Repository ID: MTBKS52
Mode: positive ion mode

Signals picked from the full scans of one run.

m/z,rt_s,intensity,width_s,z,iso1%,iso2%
534.516,850,2.5e1,3,-,-,-
100.015,850,2.1e1,3,-,-,-
117.953,850,1.1e1,6,-,-,-
335.158,850,8.4e1,6,-,-,-
223.990,850,6.3e1,4,-,-,-
270.097,850,6.1e1,6,-,-,-
113.966,851,2.4e1,8,-,-,-
466.441,851,2.6e1,4,-,-,-
115.971,851,2.3e1,4,-,-,-
564.545,852,2.4e1,4,-,-,-
609.182,852,1.0e1,4,-,-,-
479.488,852,9.1e0,3,-,-,-
554.475,852,8.1e0,4,-,-,-
270.102,852,6.4e1,8,-,-,-
454.460,852,2.8e1,3,-,-,-
452.421,852,2.2e1,4,-,-,-
241.890,852,2.1e1,4,-,-,-
223.997,853,7.0e1,5,-,-,-
540.204,853,5.7e1,6,-,-,-
487.359,853,3.6e1,5,-,-,-
478.444,853,2.5e1,6,-,-,-
729.518,853,1.8e1,4,-,-,-
506.265,853,9.2e1,3,-,-,-
536.197,853,3.3e1,6,-,-,-
1021.461,853,2.3e1,5,-,-,-
484.492,853,1.4e1,5,-,-,-
578.203,854,8.0e1,6,-,-,-
143.968,854,6.9e1,4,-,-,-
243.895,854,4.0e1,6,-,-,-
469.456,854,1.4e1,5,-,-,-
114.018,854,1.0e1,7,-,-,-
620.624,855,2.0e1,3,-,-,-
533.406,855,2.0e1,5,-,-,-
815.378,855,1.2e1,4,-,-,-
143.961,855,5.7e1,4,-,-,-
101.509,855,1.2e1,5,-,-,-
140.998,856,4.8e1,6,-,-,-
113.018,856,4.2e1,9,-,-,-
965.559,856,5.8e1,8,-,-,-
473.242,856,2.2e1,5,-,-,-
